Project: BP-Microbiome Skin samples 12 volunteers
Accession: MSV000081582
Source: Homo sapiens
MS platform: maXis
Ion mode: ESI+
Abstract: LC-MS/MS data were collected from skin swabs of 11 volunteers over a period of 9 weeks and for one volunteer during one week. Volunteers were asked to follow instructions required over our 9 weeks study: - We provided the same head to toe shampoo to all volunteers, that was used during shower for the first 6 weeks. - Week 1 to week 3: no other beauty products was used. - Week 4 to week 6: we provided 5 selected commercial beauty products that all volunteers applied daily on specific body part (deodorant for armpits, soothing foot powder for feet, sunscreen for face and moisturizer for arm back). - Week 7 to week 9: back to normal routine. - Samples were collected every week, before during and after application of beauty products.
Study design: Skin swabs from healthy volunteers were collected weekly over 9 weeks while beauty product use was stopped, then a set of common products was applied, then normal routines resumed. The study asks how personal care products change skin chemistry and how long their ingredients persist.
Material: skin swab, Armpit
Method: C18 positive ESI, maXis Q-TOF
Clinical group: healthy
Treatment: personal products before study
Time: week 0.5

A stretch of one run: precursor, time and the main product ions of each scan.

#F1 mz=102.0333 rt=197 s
strong (>30%): 79.020 88.024
medium (5-30%): 84.961 97.028 97.093 100.031

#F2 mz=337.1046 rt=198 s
strong (>30%): 133.083 174.864 181.019 210.062 283.171 319.278 337.106
medium (5-30%): 163.105 189.159 219.071 227.127 231.223 284.152 301.163 321.160 331.405 335.117

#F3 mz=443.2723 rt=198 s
strong (>30%): 117.096 133.084 177.112 263.148 274.128 296.169 375.226 392.227 397.254 426.241 426.739 427.244 427.301 434.465 434.755 435.256
medium (5-30%): 107.008 140.064 163.113 243.069 285.158 294.082 307.169 317.193 340.983 380.439 429.230 437.233

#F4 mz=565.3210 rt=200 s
strong (>30%): 95.051 113.063 133.088 147.078 155.070 177.111 221.139 239.152 262.134 283.177 303.117 309.123 324.146 335.088 507.498 545.311 545.819 546.329 551.093 553.831 553.864 554.336 555.315 556.305 556.805
medium (5-30%): 305.159 327.209 555.540

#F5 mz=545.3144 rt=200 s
strong (>30%): 133.083 137.054 181.049 182.056 185.080 233.812 272.160 287.017 297.961 343.101 365.159 439.868 479.171 534.292 543.192
medium (5-30%): 87.038 165.092 290.145 291.121 296.190 309.207 321.927 349.163 362.937 395.996 406.982 453.163 530.292

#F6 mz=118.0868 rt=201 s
strong (>30%): 118.085
medium (5-30%): 103.193

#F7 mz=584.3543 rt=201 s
strong (>30%): 133.084 503.279 567.831 575.844 576.343 576.823 578.316 578.812
medium (5-30%): 89.057 133.117 155.070 177.109 196.131 207.022 221.139 255.081 261.127 285.027 287.145 382.170 435.219 435.265 459.265 477.402 566.832 567.338 568.315 584.350

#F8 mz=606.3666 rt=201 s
strong (>30%): 117.088 133.086 151.112 156.067 177.114 241.158 248.918 251.147 283.171 293.176 326.232 345.699 374.222 416.258 448.246 457.286 462.726 479.236 503.172 549.167 580.330 589.343 589.375 590.343 597.859 598.360 600.342 600.837

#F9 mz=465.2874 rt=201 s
strong (>30%): 121.101 133.090 177.109 211.035 216.043 242.930 251.087 257.098 307.134 354.241 371.213 407.206 415.686 433.008 437.246 456.780 456.814 459.252 463.169
medium (5-30%): 403.764 419.195 449.251

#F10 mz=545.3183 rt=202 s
strong (>30%): 181.050 343.103
medium (5-30%): 109.029 125.057 133.065 133.083 155.074 161.091 182.049 185.081 199.060 202.932 249.078 314.974 318.118 325.086 342.976 344.105 398.988 421.094 462.179 499.073 507.999 511.087 535.298 537.513 541.142 542.308

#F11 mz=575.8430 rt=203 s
strong (>30%): 89.057 133.086 195.122 239.152 263.142 283.171 286.031 295.365 339.213 342.685 363.982 365.193 374.187 397.164 412.745 413.258 450.024 470.283 471.107 477.232 481.275 555.989 567.415 567.836
medium (5-30%): 87.046 363.198 366.151 540.143

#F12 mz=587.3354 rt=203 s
strong (>30%): 83.017 89.061 133.087 175.093 177.117 181.080 196.129 226.094 230.930 250.149 261.133 349.033 377.162 380.043 437.736 438.231 451.278 461.231 489.988 525.296 531.497 567.337 567.835 568.332 575.839 576.351 578.308 579.328

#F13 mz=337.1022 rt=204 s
strong (>30%): 243.168 257.188 261.098 319.282 337.105
medium (5-30%): 233.098 274.092 285.044 308.900 319.076

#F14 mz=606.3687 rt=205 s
strong (>30%): 89.060 133.087 135.097 163.074 167.070 175.085 189.115 199.094 217.106 272.154 281.167 320.121 327.159 351.205 420.230 504.243 521.328 529.116 541.493 549.167 580.085 589.334 597.865 598.351 598.861 600.336 600.826 601.334

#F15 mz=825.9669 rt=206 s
strong (>30%): 137.059 247.887 267.159 581.916 610.430 671.786 825.971
medium (5-30%): 201.917 238.965 265.945 266.886 295.133 302.968 357.913 362.978 437.823 461.077 467.924 537.342 540.846 583.932 638.999 657.962 697.786 714.446 717.090 737.909 789.348

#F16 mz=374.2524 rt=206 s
strong (>30%): 135.121 374.254
medium (5-30%): 85.028 93.069 97.067 126.093 144.108 145.045 167.140 169.085 171.140 179.069 190.232 195.050 199.172 202.106 204.118 233.010 239.140 287.010 295.297 297.175 300.168 307.165 341.171 355.874
weak (<5%): 302.103

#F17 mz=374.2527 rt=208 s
strong (>30%): 85.029 374.252
medium (5-30%): 114.912 135.115 144.106 145.048 153.120 156.111 171.138 172.141 181.150 195.133 196.143 245.097 255.132 270.856 297.169 297.217 298.180 298.967 358.218 372.435
weak (<5%): 113.068 281.057 289.096

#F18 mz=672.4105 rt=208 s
strong (>30%): 95.047 131.068 134.092 135.014 153.081 155.090 221.112 232.130 261.130 274.896 277.115 279.194 288.160 297.018 303.113 431.135 456.177 479.275 545.172 588.249 655.387 656.382 663.887 664.397 664.897 665.402 666.370 666.870

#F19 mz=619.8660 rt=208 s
strong (>30%): 177.117 199.096 239.143 283.174 285.158 331.159 333.946 351.190 367.705 412.111 454.997 455.990 470.805 525.041 540.019 611.353 611.389 613.361 617.227
medium (5-30%): 225.112 354.709 369.147

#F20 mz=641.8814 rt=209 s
strong (>30%): 87.050 89.060 95.051 133.087 175.046 219.074 221.140 242.109 245.141 257.133 313.884 331.180 331.227 357.180 358.719 413.112 413.230 477.784 488.076 518.688 536.329 589.358 591.276 600.321 602.334 633.363 639.094 639.130

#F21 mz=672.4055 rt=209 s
strong (>30%): 89.070 95.049 132.877 133.085 144.078 177.118 195.119 199.099 256.188 291.012 298.122 305.148 327.202 349.178 457.150 477.072 482.266 519.235 545.200 598.763 612.850 614.317 655.405 663.894 664.389 664.890 666.365 666.866

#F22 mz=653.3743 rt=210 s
strong (>30%): 89.059 91.045 133.089 139.077 155.080 177.113 212.154 219.122 220.947 232.143 243.126 287.150 294.168 294.898 320.875 349.189 481.275 537.002 545.823 589.334 597.873 600.822 611.861 641.888 644.335 645.897 650.396 651.385

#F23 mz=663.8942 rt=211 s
strong (>30%): 89.059 103.054 133.087 173.084 175.096 177.106 178.121 231.132 239.149 269.138 277.218 287.139 305.138 314.173 336.199 344.237 345.192 359.378 400.264 408.885 419.240 422.850 423.263 482.279 496.138 515.817 655.384 661.324

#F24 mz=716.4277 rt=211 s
strong (>30%): 133.085 155.070 177.111 215.094 243.150 283.171 305.152 337.104 344.004 364.070 377.903 428.025 428.222 439.260 531.827 611.359 654.881 685.885 699.404 707.922 708.432 710.385 710.886 712.880 716.433
medium (5-30%): 438.244 529.848 543.869

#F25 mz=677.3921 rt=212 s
strong (>30%): 89.056 99.085 131.075 133.028 133.087 177.119 225.091 240.149 273.155 284.175 303.681 305.204 327.195 332.187 342.196 375.199 401.211 460.284 515.297 580.368 613.332 626.199 629.417 666.372 666.867 667.383 674.892 677.394

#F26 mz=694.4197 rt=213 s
strong (>30%): 133.083 295.150 382.730 677.391 678.388 685.912 686.408 688.377 688.887 694.426
medium (5-30%): 117.057 131.070 149.100 175.101 189.132 223.026 262.140 301.934 302.065 346.897 363.247 378.185 581.033 594.548 595.183 612.864 686.312 686.907

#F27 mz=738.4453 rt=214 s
strong (>30%): 89.059 95.051 140.071 145.050 151.098 177.109 195.117 283.174 298.981 307.688 331.173 352.197 355.199 371.230 403.113 430.983 438.227 443.495 461.231 491.182 509.241 526.294 540.116 679.263 729.951 730.439 732.899 735.649

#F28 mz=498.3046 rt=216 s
strong (>30%): 76.034 89.060 104.057 120.079 133.088 155.092 159.071 175.101 195.128 196.129 211.763 217.102 219.118 228.129 263.148 294.164 309.165 325.051 344.118 366.109 395.205 396.241 415.252 417.236 426.254 464.288 481.264 486.961

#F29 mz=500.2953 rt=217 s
strong (>30%): 133.084 199.094 488.937
medium (5-30%): 89.066 115.110 127.071 137.059 144.058 169.046 177.106 188.102 233.067 239.149 287.156 298.170 318.146 332.172 343.204 344.225 373.142 393.153 416.258 420.234 438.235 460.292 493.917 496.301 497.719

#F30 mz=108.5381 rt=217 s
strong (>30%): 98.512
medium (5-30%): 90.528 99.515

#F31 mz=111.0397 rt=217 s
strong (>30%): 79.017 79.868 87.005 88.025 88.065 96.014 97.026 99.014 100.035 109.000
medium (5-30%): 87.910 88.045 88.088 99.906 99.958 100.976 109.131

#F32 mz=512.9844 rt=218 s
strong (>30%): 87.044 89.060 91.043 133.084 155.104 157.089 177.109 178.114 185.188 195.108 217.122 219.057 239.158 245.113 249.037 309.060 320.146 327.270 339.982 344.052 405.207 440.865 481.947 495.965 496.279 503.613 508.949 511.273

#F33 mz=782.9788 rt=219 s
strong (>30%): 89.062 133.083 167.070 181.078 215.088 223.145 261.053 265.165 306.159 326.228 345.030 353.071 388.958 419.232 445.213 451.159 469.060 653.345 663.184 703.168 723.064 743.444 769.414 773.965 774.459 775.453 776.411 782.975

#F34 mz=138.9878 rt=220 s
strong (>30%): 84.957 96.010 102.969 120.981 134.020 138.991
medium (5-30%): 131.934

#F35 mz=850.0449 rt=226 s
strong (>30%): 413.060 471.215 807.996 809.003 850.039
medium (5-30%): 125.033 140.064 175.986 236.967 290.907 298.916 319.929 321.927 361.230 433.947 437.063 444.928 451.949 523.939 543.971 551.163 567.670 665.223 681.420 685.120 714.282 767.463 786.257

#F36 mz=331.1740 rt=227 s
strong (>30%): 85.027 86.036 105.033 137.057 148.962 149.058 149.093 159.079 205.082 244.963 261.063 267.982 273.175 288.896 311.957 315.228 324.697
medium (5-30%): 251.109 297.145

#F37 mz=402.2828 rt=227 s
strong (>30%): 402.285
medium (5-30%): 109.102 116.068 121.096 133.065 144.097 145.054 155.105 163.146 189.088 200.127 201.051 203.054 207.068 216.785 227.130 251.128 264.970 272.121 288.890 299.060 308.676 337.140 341.200 344.019 367.210 382.263 391.173

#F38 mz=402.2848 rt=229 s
strong (>30%): 145.120 400.268 402.282
medium (5-30%): 95.082 111.079 144.099 147.044 151.156 161.134 171.118 179.074 184.108 187.149 195.080 236.974 242.930 278.769 300.171 300.881 302.968 312.119 347.171 358.703 367.210 369.201 382.248 383.220 384.252

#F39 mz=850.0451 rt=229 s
strong (>30%): 247.081 713.076 808.002 809.005
medium (5-30%): 179.098 210.169 212.078 221.947 248.921 250.923 251.103 359.947 368.014 396.023 413.128 458.136 460.974 467.261 530.232 535.142 585.220 635.255 662.754 675.969 714.170 783.400 810.002 850.038

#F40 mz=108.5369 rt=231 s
strong (>30%): 87.003 89.507 98.510 99.004

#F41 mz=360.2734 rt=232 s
strong (>30%): 325.198 360.274
medium (5-30%): 85.030 86.034 105.039 116.012 144.102 145.108 151.034 163.074 178.131 183.162 222.015 253.161 255.974 273.940 283.193 285.151 285.987 309.207 327.208 331.216 349.103

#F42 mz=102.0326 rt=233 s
strong (>30%): 79.021 88.021 88.035 100.033

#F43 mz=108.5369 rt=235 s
strong (>30%): 86.979 87.004 96.007 97.510 98.513 108.534

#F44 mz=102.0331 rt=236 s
strong (>30%): 79.022 88.023 97.025

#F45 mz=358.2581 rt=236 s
strong (>30%): 358.258
medium (5-30%): 95.090 104.108 116.014 117.021 118.014 144.099 151.150 155.018 159.001 162.022 163.077 168.112 179.046 184.072 197.149 215.161 229.142 253.911 269.169 270.886 277.161 288.920 290.168 299.194 310.071 349.685 356.246

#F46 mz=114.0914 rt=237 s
strong (>30%): 114.091
medium (5-30%): 82.539

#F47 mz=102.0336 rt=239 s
strong (>30%): 88.024 97.028

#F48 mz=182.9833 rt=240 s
strong (>30%): 97.968 113.964 131.980 132.053 140.054 141.954 156.153 159.073 159.972 164.135 166.973
medium (5-30%): 177.972

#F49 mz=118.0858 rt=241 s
strong (>30%): 118.086
weak (<5%): 87.122

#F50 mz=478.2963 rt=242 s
strong (>30%): 380.328 381.336 398.337 478.296
medium (5-30%): 107.965 133.091 133.099 135.081 155.100 165.844 280.894 295.092 311.147 325.037 332.136 355.072 380.001 382.329 399.338 400.324 418.868 421.180 436.892 445.246 454.857 459.179 460.305 476.221

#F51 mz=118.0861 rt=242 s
strong (>30%): 116.967 116.986 117.958 118.086 118.124
